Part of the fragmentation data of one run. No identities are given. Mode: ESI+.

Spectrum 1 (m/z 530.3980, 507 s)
121.0653(0.045);136.0882(0.048);137.0965(0.054);149.0966(0.052);164.0839(0.159);165.0914(0.627);166.0943(0.061);205.1228(0.033);265.1075(0.188);266.1132(0.027);430.3818(1.000);431.3858(0.325);432.3891(0.053)

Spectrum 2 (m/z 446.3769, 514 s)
81.0716(0.060);136.0879(0.042);139.0760(0.052);149.0975(0.055);149.1331(0.048);151.0765(0.057);161.0623(0.070);161.0946(0.035);164.0833(0.075);165.0903(0.208);175.0785(0.126);176.0850(0.125);177.0901(0.079);179.0682(0.087);181.0868(0.043);188.0835(0.054);189.0920(0.108);190.0961(0.055);191.1032(0.047);203.1075(0.341);204.1128(0.115);205.1201(0.037);217.1246(0.165);219.1313(0.044);427.3498(0.035);428.3645(1.000);429.3716(0.204);446.3758(0.174)

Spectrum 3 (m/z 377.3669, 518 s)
81.0811(0.182);83.0964(0.119);89.0717(0.086);95.1012(0.117);109.1140(0.155);123.1270(0.080);125.1460(0.110);142.0989(0.190);143.1048(0.281);157.1212(0.452);163.1647(0.086);169.1222(0.276);171.1386(0.117);181.1242(0.108);183.1422(0.209);184.1425(0.149);195.1438(0.175);197.1584(0.119);199.1739(0.324);211.1712(0.114);235.7593(0.095);237.1940(0.140);251.2089(0.141);252.2192(0.324);253.2242(0.192);254.2339(0.082);283.2851(0.153);377.3695(1.000)

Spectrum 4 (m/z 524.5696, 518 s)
82.0765(0.039);98.9991(0.034);252.3012(0.093);264.3017(1.000);265.3044(0.142);282.3141(0.163);283.3021(0.032);476.5408(0.022);506.5569(0.240);507.5623(0.069);508.5651(0.020)

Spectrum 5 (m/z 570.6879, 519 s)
81.0905(0.068);83.1065(0.063);95.1096(0.085);97.1261(0.065);109.1291(0.060);123.1486(0.043);128.1373(0.023);133.1347(0.025);145.1359(0.023);268.3297(0.063);286.3459(0.046);308.3728(0.021);326.3981(0.025);534.6582(0.161);535.6616(0.059);550.6456(0.027);552.5536(0.026);552.6732(1.000);553.6772(0.316);554.6825(0.051);570.6884(0.715)

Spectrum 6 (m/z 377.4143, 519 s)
81.0907(0.419);83.1064(0.249);121.1308(0.101);123.1469(0.147);125.1646(0.324);126.1664(0.101);128.0946(0.114);129.1018(0.083);141.1040(0.104);143.1209(0.130);153.1091(0.086);155.1272(0.234);157.1407(0.517);158.1453(0.127);165.1097(0.104);181.1452(0.117);183.1611(0.184);194.1572(0.102);211.1984(0.157);213.2176(0.083);225.2161(0.133);237.2243(0.213);251.2442(0.338);252.2520(0.098);253.2607(0.193);293.3023(0.113);307.3223(0.083);377.4115(1.000)

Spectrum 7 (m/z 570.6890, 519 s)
81.0903(0.052);83.1075(0.076);95.1100(0.051);97.1253(0.033);109.1293(0.074);121.1347(0.027);123.1470(0.023);143.1194(0.024);268.3310(0.026);286.3430(0.046);326.3853(0.031);534.6565(0.139);535.6636(0.044);552.6729(1.000);553.6758(0.342);554.6804(0.030);570.6897(0.557)

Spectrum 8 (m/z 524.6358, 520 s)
81.0901(0.032);82.0859(0.066);83.1090(0.055);99.0101(0.108);109.1288(0.020);137.1645(0.023);212.1227(0.024);236.1796(0.021);237.0440(0.021);250.3154(0.048);264.3328(1.000);264.7286(0.020);282.3484(0.145);283.3323(0.034);295.2845(0.024);484.0201(0.022);488.5985(0.036);506.6182(0.316);522.7214(0.023)

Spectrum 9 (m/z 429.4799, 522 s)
81.0897(0.046);95.1086(0.063);97.1254(0.039);109.1281(0.044);112.1482(0.042);121.0971(0.061);136.1232(0.052);137.1294(0.068);149.0960(0.046);149.1340(0.071);151.1138(0.080);159.1547(0.064);161.1410(0.036);163.1584(0.037);164.1261(0.040);165.1321(1.000);166.1331(0.156);175.1165(0.045);177.1353(0.172);177.1695(0.043);191.1535(0.099);201.1737(0.066);205.1741(0.107);234.9980(0.042);359.3810(0.046);427.4620(0.116);427.5120(0.074);429.4788(0.590)

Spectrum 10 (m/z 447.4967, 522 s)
81.0910(0.038);83.1077(0.039);85.1224(0.065);89.0811(0.045);91.0764(0.072);97.1262(0.053);107.1139(0.114);109.1289(0.060);125.1592(0.037);135.1149(0.323);136.1196(0.043);137.0939(0.065);137.1293(0.082);139.1096(0.058);163.1169(0.239);163.1533(0.041);164.1212(0.038);165.1335(1.000);166.1350(0.107);175.1530(0.042);177.1325(0.038);401.4743(0.054);428.4664(0.038);429.4814(0.458);430.4987(0.043);445.3567(0.054);445.4752(0.053);447.4970(0.214)

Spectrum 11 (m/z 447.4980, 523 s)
83.0108(0.035);83.1077(0.126);95.1089(0.048);99.0080(0.037);107.1131(0.096);109.1284(0.041);125.1631(0.035);135.1137(0.426);139.1116(0.134);149.1311(0.030);149.1698(0.035);153.1269(0.045);163.1167(0.210);164.1241(0.034);165.1332(1.000);166.1355(0.114);177.1343(0.036);179.1487(0.033);181.1327(0.103);191.1539(0.057);205.1723(0.035);307.3772(0.046);401.4769(0.062);429.4791(0.861);430.4867(0.234);431.4868(0.046);445.4760(0.056);447.4916(0.507)

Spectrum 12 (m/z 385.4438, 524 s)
77.0608(0.017);81.0910(0.072);83.0703(0.035);93.0960(0.025);95.1098(0.038);97.0899(0.393);98.0931(0.028);105.0949(0.023);107.1117(0.017);109.0922(0.405);110.0970(0.034);121.1297(0.027);123.1104(0.102);131.1213(0.022);133.1348(0.020);137.1691(0.028);145.1422(0.024);149.1699(0.027);163.1529(0.064);163.1889(0.019);173.1772(0.024);205.2122(0.016);213.2155(0.017);227.2430(0.019);329.3856(0.017);367.4263(0.091);383.4442(0.040);385.4429(1.000)

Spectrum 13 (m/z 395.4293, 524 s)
93.0899(0.083);97.0926(0.081);107.1125(0.083);109.0923(0.073);109.1280(0.099);117.0982(0.077);125.1626(0.135);161.1672(0.066);173.1373(0.107);183.1552(0.079);185.1763(0.071);187.1929(0.113);194.2142(0.083);196.1665(0.081);210.9981(0.071);223.2059(0.105);229.2234(0.086);246.2458(0.069);271.2213(0.092);299.3179(0.079);327.4015(0.086);332.3502(0.081);333.3338(0.069);349.3441(0.073);363.3900(0.086);393.3098(0.092);393.4307(0.071);395.4272(1.000)

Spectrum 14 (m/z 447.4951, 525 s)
107.1126(0.170);109.1294(0.044);111.1463(0.032);121.0948(0.031);135.1143(0.407);135.1478(0.033);137.1313(0.096);139.1107(0.164);149.1337(0.046);149.1664(0.029);153.1335(0.038);163.1159(0.446);163.1537(0.050);164.1207(0.032);165.1325(1.000);166.1347(0.052);177.1354(0.062);181.1324(0.105);191.1540(0.031);205.1795(0.030);219.1955(0.050);233.2079(0.033);307.3759(0.039);383.4602(0.028);401.4787(0.075);429.4794(0.709);430.4824(0.216);447.4967(0.411)

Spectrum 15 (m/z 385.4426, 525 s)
79.0746(0.011);81.0902(0.018);83.0705(0.020);95.1103(0.024);97.0895(0.232);97.1263(0.009);98.0942(0.014);107.1125(0.016);109.0923(0.285);109.1285(0.014);110.0961(0.017);121.1323(0.010);123.1106(0.046);123.1479(0.009);133.1342(0.013);145.1375(0.011);149.1687(0.009);161.1726(0.011);163.1515(0.010);173.1754(0.012);177.1716(0.011);187.1963(0.010);231.2319(0.010);241.2565(0.010);255.2732(0.011);367.4262(0.068);368.4291(0.017);385.4425(1.000)

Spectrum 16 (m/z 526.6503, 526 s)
81.0892(0.212);84.1138(0.078);95.1082(0.174);97.1263(0.061);99.0124(0.061);109.1267(0.228);111.1420(0.061);123.1491(0.080);165.1228(0.059);165.2065(0.110);186.2289(0.057);214.2676(0.059);235.2968(0.066);243.2539(0.064);245.1677(0.061);250.3148(0.256);253.1823(0.082);265.3289(0.080);270.3105(0.059);282.3457(0.155);299.2802(0.057);399.4145(0.075);467.5076(0.073);506.6075(0.197);523.6147(0.099);524.6544(0.059);526.6518(1.000)

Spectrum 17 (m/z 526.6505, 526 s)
81.0909(0.065);82.0944(0.049);83.1076(0.108);95.1085(0.073);97.1230(0.041);98.1203(0.044);109.1289(0.089);111.1479(0.088);121.1296(0.046);123.1506(0.092);151.1846(0.042);175.1939(0.060);242.3069(0.139);264.3337(0.269);265.3347(0.049);282.3486(0.086);283.3408(0.065);288.3602(0.508);328.3050(0.044);473.4330(0.048);494.5934(0.042);507.5740(0.072);508.3964(0.041);508.4712(0.044);508.7090(0.050);509.4931(0.042);524.6512(0.126);526.6506(1.000)

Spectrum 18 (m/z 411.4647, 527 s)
81.0920(0.115);83.0695(0.060);93.0999(0.049);95.1185(0.072);97.0888(0.473);105.0974(0.058);109.0903(0.085);109.1274(0.118);110.0980(0.096);123.1096(0.126);133.1305(0.127);135.1496(0.132);142.1147(0.058);154.1149(0.069);165.1090(0.063);171.1549(0.050);175.1646(0.071);175.1846(0.055);189.1353(0.208);191.1881(0.055);218.2028(0.058);226.2222(0.053);239.2985(0.050);241.2547(0.053);301.3770(0.066);302.2350(0.060);409.4391(0.096);411.4667(1.000)

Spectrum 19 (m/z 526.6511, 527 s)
79.0773(0.018);81.0906(0.075);83.1082(0.048);84.1053(0.029);88.0978(0.023);93.0942(0.026);95.1091(0.067);97.1254(0.026);99.0097(0.033);108.1134(0.018);109.1277(0.049);111.1451(0.022);123.1445(0.044);133.0991(0.019);137.1681(0.047);151.1850(0.017);165.1307(0.022);242.3072(0.061);250.3173(0.044);268.3302(0.035);274.3381(0.030);288.3607(0.372);459.1390(0.019);467.5065(0.017);506.6121(0.056);509.2046(0.019);524.6427(0.036);526.6500(1.000)

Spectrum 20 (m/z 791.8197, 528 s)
81.0954(0.031);87.0652(0.027);89.0870(0.045);97.0924(0.026);117.1201(0.047);133.1371(0.027);146.1502(0.025);167.1845(0.025);175.1785(0.032);199.2191(0.884);200.2220(0.170);201.2265(0.052);227.2578(0.857);228.2617(0.146);255.2962(0.522);256.2986(0.086);257.3093(0.025);283.3335(1.000);284.3377(0.091);285.3360(0.057);309.3565(0.029);311.3715(0.865);312.3739(0.184);389.3486(0.028);411.4687(0.030);510.5112(0.029);787.8139(0.025);789.8070(0.027)

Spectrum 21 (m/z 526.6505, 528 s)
81.0903(0.024);83.1065(0.057);95.1109(0.105);97.1263(0.037);99.0084(0.035);101.1249(0.016);109.1277(0.057);111.1430(0.019);117.0245(0.020);123.1476(0.020);125.1626(0.030);149.1739(0.015);202.1353(0.018);214.2687(0.015);250.3116(0.024);264.3336(0.022);270.2702(0.023);270.2900(0.022);274.3425(0.018);288.3619(0.328);289.3629(0.066);506.6137(0.075);507.5513(0.021);508.5490(0.027);523.7261(0.037);524.6247(0.026);526.6496(1.000)

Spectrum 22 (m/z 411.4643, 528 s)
79.0726(0.086);81.0899(0.070);83.1055(0.057);95.0726(0.048);97.0896(0.235);98.0924(0.049);109.0901(0.382);109.1280(0.087);121.0927(0.070);121.1331(0.046);133.1373(0.052);147.1542(0.065);151.1129(0.142);168.1399(0.045);177.1445(0.051);177.1707(0.104);182.1544(0.093);189.1344(0.071);189.1820(0.065);213.2150(0.081);299.3127(0.058);313.3262(0.145);315.3520(0.045);324.8072(0.047);372.7074(0.049);393.4428(0.052);409.4449(0.118);411.4673(1.000)

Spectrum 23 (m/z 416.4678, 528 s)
95.1108(0.025);107.0759(0.034);121.0974(0.031);122.1010(0.034);123.1109(0.120);135.1148(0.041);135.1508(0.024);138.1023(0.030);147.1512(0.026);150.1044(0.197);151.1138(1.000);152.1174(0.147);163.1197(0.035);164.1245(0.040);165.1285(0.029);173.1381(0.033);176.1266(0.035);177.1363(0.134);189.1391(0.045);189.1794(0.021);191.1531(0.108);192.1577(0.021);414.4865(0.022);416.4688(0.849)

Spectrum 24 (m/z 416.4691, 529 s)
107.0769(0.012);122.1038(0.024);123.1108(0.035);135.1140(0.031);150.1049(0.113);151.1132(0.558);152.1181(0.089);164.1238(0.021);177.1360(0.057);189.1376(0.012);191.1541(0.109);192.1596(0.023);205.1724(0.033);416.4680(1.000)

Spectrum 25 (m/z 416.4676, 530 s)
122.1022(0.033);123.1117(0.053);135.1146(0.016);150.1048(0.111);151.1127(0.662);152.1181(0.073);164.1219(0.020);177.1346(0.061);191.1543(0.146);192.1593(0.020);205.1744(0.031);416.4672(1.000)

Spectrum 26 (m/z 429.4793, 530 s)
95.1075(0.050);119.1165(0.040);121.1320(0.046);122.1039(0.042);125.1644(0.056);137.1307(0.057);138.1421(0.053);147.1232(0.051);149.1320(0.115);151.1111(0.084);163.1136(0.053);163.1535(0.158);165.1315(1.000);166.1344(0.075);167.1112(0.146);173.1415(0.091);177.1334(0.145);177.1726(0.042);179.1503(0.058);190.1453(0.043);191.1556(0.144);205.1719(0.059);219.1918(0.160);385.4445(0.046);386.4463(0.138);411.4599(0.050);427.4998(0.130);429.4789(0.933)

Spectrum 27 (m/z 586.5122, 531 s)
95.0983(0.069);124.1008(0.074);141.0857(0.066);147.0967(0.062);147.1365(0.062);160.1104(0.059);169.1203(0.064);170.0607(0.099);174.0553(0.137);205.1884(0.091);226.1318(0.077);230.1221(0.083);250.0921(0.352);251.0923(0.093);282.1909(0.109);306.1640(0.472);324.2490(0.062);362.2306(0.715);363.2363(0.112);395.4353(0.078);418.3007(1.000);419.3035(0.203);474.3735(0.613);475.3797(0.186);530.4438(0.455);531.4479(0.301);565.6085(0.067);586.5105(1.000)

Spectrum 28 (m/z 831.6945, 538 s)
283.2633(1.000);284.2674(0.179);285.2690(0.024);311.2950(0.928);312.2974(0.206)

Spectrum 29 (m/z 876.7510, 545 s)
95.0866(0.008);115.1127(0.008);117.0903(0.010);146.1123(0.008);149.1099(0.015);173.1308(0.009);175.1306(0.014);243.1664(0.009);255.2359(0.059);256.2319(0.021);283.2647(0.347);284.2691(0.061);309.2812(0.040);311.2949(0.332);312.2994(0.086);313.3000(0.021);325.2744(0.011);353.3028(0.010);399.3722(0.008);443.3793(0.009);612.3918(0.009);868.3762(0.007);872.6685(0.007);873.6436(0.031);874.6450(0.015);874.7019(0.010);874.7511(0.009);876.7511(1.000)

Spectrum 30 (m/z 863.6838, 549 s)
227.2013(0.233);228.2084(0.034);255.2332(1.000);256.2376(0.165);257.2350(0.028);283.2631(0.884);284.2671(0.229);311.2975(0.225);312.2968(0.037);327.2932(0.026)

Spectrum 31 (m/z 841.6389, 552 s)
117.0885(0.006);137.1284(0.008);147.1167(0.005);244.1664(0.005);255.2313(0.039);256.2409(0.018);264.2672(0.008);282.2807(0.008);283.2615(0.030);284.2663(0.019);311.2970(0.015);585.3978(0.007);613.4301(0.009);664.6315(0.011);680.4766(0.006);682.6412(0.041);683.6308(0.017);743.6557(0.005);837.5806(0.005);837.6746(0.016);838.7003(0.022);839.6725(0.011);841.6393(1.000)

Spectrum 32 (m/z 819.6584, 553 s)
123.1183(0.021);227.2016(0.071);255.2333(1.000);256.2364(0.123);257.2392(0.032);282.2851(0.025);283.2648(0.990);284.2667(0.161);285.2737(0.059);311.2955(0.136);656.6171(0.043)

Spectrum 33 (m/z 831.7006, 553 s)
255.2341(0.214);262.2528(0.028);283.2644(0.991);284.2693(0.227);309.2818(0.039);311.2961(1.000);312.2987(0.155);313.3037(0.024);325.2753(0.040);668.6185(0.028);829.6222(0.035)

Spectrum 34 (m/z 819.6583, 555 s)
227.2030(0.255);228.2060(0.038);252.2666(0.029);255.2318(1.000);256.2355(0.144);282.2782(0.054);283.2642(0.878);284.2692(0.150);311.2955(0.246);312.2992(0.028);656.6203(0.091);657.6215(0.030)

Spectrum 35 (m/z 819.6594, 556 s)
227.2016(0.317);228.2041(0.059);255.2338(0.968);256.2377(0.107);264.2693(0.040);282.2846(0.063);283.2657(1.000);284.2669(0.148);300.2946(0.045);310.2789(0.020);311.2962(0.306);312.2976(0.058);638.6071(0.042);656.6185(0.139);657.6214(0.061)

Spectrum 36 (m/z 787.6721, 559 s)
255.2356(0.039);283.2651(1.000);284.2688(0.190);285.2726(0.038);311.2964(0.988);312.3006(0.211)

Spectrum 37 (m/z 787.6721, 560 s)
255.2344(0.046);283.2664(1.000);284.2712(0.174);311.2977(0.998);312.3008(0.217);313.3038(0.056)

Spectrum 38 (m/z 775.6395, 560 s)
227.2030(0.113);255.2344(1.000);256.2376(0.131);257.2443(0.023);283.2664(0.946);284.2684(0.142);285.2706(0.021);311.2978(0.186);312.2978(0.055)

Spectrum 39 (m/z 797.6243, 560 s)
255.2370(0.023);256.2389(0.006);283.2674(0.026);284.2700(0.016);793.6708(0.011);794.6776(0.009);795.6505(0.005);797.6241(1.000)

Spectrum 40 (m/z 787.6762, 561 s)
283.2671(1.000);284.2708(0.166);311.2998(0.861);312.3035(0.173);313.3031(0.032)

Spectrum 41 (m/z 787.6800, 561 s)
283.2687(1.000);284.2731(0.188);311.3007(0.979);312.3041(0.202);313.3079(0.021)

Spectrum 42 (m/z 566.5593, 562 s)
84.0857(0.050);109.0990(0.051);125.1372(0.045);165.0723(0.041);165.0916(0.063);166.1305(0.061);172.0989(0.063);184.2109(0.046);194.1119(0.046);211.0988(0.045);249.2636(0.071);254.2657(0.040);264.2732(0.088);266.2899(0.180);267.3029(0.095);282.2881(0.134);283.2701(0.095);284.2995(0.316);285.3039(0.136);299.3110(0.083);302.3127(0.147);310.3127(0.095);312.3275(0.047);530.5380(0.045);548.5496(1.000);549.5579(0.305);550.5606(0.101);564.6364(0.043)

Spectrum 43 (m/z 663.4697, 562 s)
147.1192(0.034);233.0417(0.045);251.0526(0.119);307.1175(0.035);327.0877(0.439);328.0879(0.059);363.1855(0.018);383.1468(0.275);384.1579(0.057);439.2141(0.618);440.2201(0.150);441.2200(0.020);495.2786(0.577);496.2805(0.151);551.3419(0.365);552.3480(0.093);553.3513(0.039);607.4039(0.894);608.4073(0.331);609.4081(0.071);648.6454(0.020);660.4930(0.080);661.4901(0.024);663.4692(1.000)

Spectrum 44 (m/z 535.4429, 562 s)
93.0720(0.492);95.0886(0.652);107.0873(0.380);109.1049(0.320);119.0873(0.765);121.1053(0.741);123.1200(0.833);133.1042(1.000);135.1215(0.218);137.1355(0.304);143.0913(0.413);145.1055(0.659);147.1208(0.300);157.1026(0.421);159.1207(0.521);175.1524(0.216);177.1665(0.482);182.1120(0.205);185.1427(0.263);189.1738(0.238);197.1355(0.294);203.1821(0.313);209.1373(0.201);211.1535(0.287);243.2188(0.205);269.2316(0.402);283.2940(0.233);535.4354(0.263)

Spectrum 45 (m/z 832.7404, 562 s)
87.0469(0.102);89.0653(0.046);103.0788(0.027);107.0768(0.037);113.1343(0.044);133.0849(0.035);145.0932(0.035);150.1415(0.058);151.1413(0.043);171.0703(0.039);227.2063(0.075);255.2408(0.073);269.2542(0.352);283.2702(0.784);284.2727(0.112);294.9579(0.027);297.2836(0.058);309.2898(0.094);311.3004(0.358);312.3014(0.122);325.2817(0.102);329.1691(0.046);339.3396(0.083);430.6826(0.039);488.4324(0.032);549.4715(0.031);830.6318(0.037);832.7446(1.000)

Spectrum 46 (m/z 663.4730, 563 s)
147.1210(0.023);233.0446(0.024);251.0553(0.137);307.1184(0.038);327.0877(0.309);328.0881(0.068);363.1809(0.021);383.1507(0.306);384.1518(0.074);439.2163(0.534);440.2199(0.130);441.2211(0.017);495.2804(0.515);496.2830(0.177);497.2864(0.034);551.3445(0.390);552.3474(0.085);607.4077(0.812);608.4102(0.323);609.4139(0.053);660.4909(0.024);661.4837(0.017);663.4723(1.000)

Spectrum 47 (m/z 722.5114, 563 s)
147.1210(0.104);251.0525(0.146);252.0605(0.024);307.1165(0.049);308.1194(0.030);311.2997(0.053);312.3053(0.027);327.0867(0.399);328.0918(0.076);363.1831(0.039);383.1518(0.270);439.2154(0.456);440.2209(0.156);495.2789(1.000);496.2824(0.243);551.3447(0.300);552.3489(0.121);553.3530(0.026);607.4073(0.271);608.4217(0.091);609.4252(0.023);663.4719(0.787);664.4016(0.033);664.4803(0.249);665.4681(0.039);685.4598(0.104);686.4667(0.026);719.5136(0.024)

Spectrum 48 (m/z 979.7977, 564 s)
255.2391(0.101);283.2733(1.000);284.2763(0.150);285.2787(0.032);311.3054(0.144);312.3087(0.021);327.3004(0.023)

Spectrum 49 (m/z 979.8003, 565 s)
255.2424(0.151);256.2451(0.034);283.2736(1.000);284.2776(0.164);311.3075(0.184);312.3108(0.031)

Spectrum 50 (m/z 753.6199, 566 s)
227.2098(0.006);257.1280(0.005);283.2784(0.019);319.2868(0.006);525.4155(0.005);751.6297(0.012);753.6202(1.000)

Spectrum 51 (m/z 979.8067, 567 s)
255.2427(0.186);256.2476(0.024);283.2755(1.000);284.2783(0.138);285.2871(0.029);311.3081(0.182);312.3098(0.030);415.3558(0.029)

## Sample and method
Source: Homo sapiens
Instrument: maXis
Study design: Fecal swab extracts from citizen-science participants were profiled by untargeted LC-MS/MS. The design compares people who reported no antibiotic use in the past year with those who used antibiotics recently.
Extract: 90% ethanol
Material: feces (swab extract)
Method: RP C18 LC-MS/MS positive, maXis qTOF
Study: AMG 500 antibiotics 09222016
Tags: Fecal, American Gut, antibiotic
